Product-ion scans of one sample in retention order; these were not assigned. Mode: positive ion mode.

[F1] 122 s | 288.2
288.2=100
231.1=25
213.1=23
270.1=14
198.1=13
286.3=11
225.1=9
209.1=6
195.1=6
161.1=6
108.0=6
241.1=6
181.1=6
160.1=5
253.1=5
211.0=5
105.4=5
175.1=5
150.1=5
226.1=5
270.2=5
91.7=5
165.1=5
238.1=5
255.1=5
215.1=4
232.1=4
250.1=4

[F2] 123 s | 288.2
288.2=100
213.1=30
225.1=16
231.1=14
198.1=10
271.1=10
232.1=8
270.2=7
77.2=7
150.5=6
183.0=6
187.1=6
214.1=6
200.7=6
143.1=6
185.1=6
133.1=5
209.1=5
62.5=5
121.1=5
199.1=5
170.6=5
182.1=5
224.1=5
197.1=5
127.1=5
151.1=5
186.1=5

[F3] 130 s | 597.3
310.1=100
311.1=27
312.1=11
100.5=6
492.8=5
453.8=5

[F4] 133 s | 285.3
213.1=100
198.1=72
231.1=48
270.1=21
161.1=15
225.1=15
285.3=15
182.1=12
88.6=11
184.1=11
201.0=11
128.4=11
154.0=11
215.9=11
116.2=10
199.1=10
113.1=9
131.1=9
185.1=9
264.1=9
95.1=9
137.1=9
197.1=9
127.0=9
134.1=9
160.0=9
165.1=9
181.1=9

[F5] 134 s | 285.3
213.1=100
198.1=78
231.1=33
270.1=30
225.1=22
169.1=19
101.2=17
238.3=17
213.2=16
161.1=16
236.2=16
216.1=16
194.1=15
123.1=15
147.1=15
167.1=15
182.1=15
244.1=15
255.1=15
127.1=14
197.1=14
146.1=14
159.0=14
181.1=14
77.3=13
107.1=13
113.9=13
151.1=13

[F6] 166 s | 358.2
358.2=100
340.2=45
296.2=11
272.1=8
341.2=7
254.1=7
185.1=5
211.1=4
228.1=4
137.1=3
157.1=3
213.1=3
280.2=3
312.2=2
183.1=2
342.2=2
313.2=2
229.1=2
166.5=2
166.1=2
317.5=2
211.3=2
187.1=2
243.1=2
122.1=2
209.1=2
356.3=2

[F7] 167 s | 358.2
358.2=100
340.2=39
341.2=10
296.2=6
254.1=4
185.1=3
228.1=3
312.2=3
272.1=3
297.2=2
149.1=2
211.1=2
281.2=2

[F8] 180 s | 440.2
440.2=100
307.1=13
281.0=12
296.0=10
353.1=9
266.0=8
280.0=8
439.9=8
367.1=7
139.1=7
248.1=7
324.1=7
363.1=7
140.1=6
353.1=6
418.1=6
280.0=6
130.0=6
326.1=6
341.0=6
389.8=6
396.9=6
282.0=5
366.9=5
262.1=5
306.0=5
212.1=5
263.9=5

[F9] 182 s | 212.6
204.1=100
212.6=47
204.6=26
113.1=7
135.1=6
205.1=6
111.0=5
98.1=5
195.1=4

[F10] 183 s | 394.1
394.1=100
291.7=5
394.2=5
192.9=5
210.3=4
266.3=4
193.1=4
271.8=4
285.5=4
309.9=4
352.5=4
188.1=3
394.5=3
149.0=3
335.9=3

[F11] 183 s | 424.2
424.2=100
141.1=10
324.1=10
266.0=8
281.0=8
405.2=5
142.1=5
113.1=4
307.1=4
244.1=4
296.0=4
376.2=4
131.9=3
218.1=3
423.9=3
315.2=3
268.0=3
297.0=3
133.1=3
197.2=3
294.1=2
69.4=2
283.0=2
285.1=2
328.9=2
336.2=2
163.1=2
274.0=2

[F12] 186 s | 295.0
295.0=100
280.0=50
234.0=34
233.0=15
165.0=11
192.0=11
281.0=10
235.0=8
282.0=8
230.4=7
209.9=7
295.2=7
211.6=7
123.9=7
119.8=7
191.3=7
120.0=6
101.2=6
205.1=6
295.1=6
256.4=6
273.0=6
206.8=5
250.9=5
269.9=5
142.1=5
283.5=5
157.1=5

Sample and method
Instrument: maXis
Preparation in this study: Compounds in DMSO at 10 mM, pooled from plate wells, analysed by LC-MS/MS on a maXis qTOF.
Source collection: NIH clinical collection plate
Run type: standard
Extract: DMSO
Material: pooled drug library compounds in DMSO
Study: FDA(Selleckchemicals) NIHcollectionIandII
Repository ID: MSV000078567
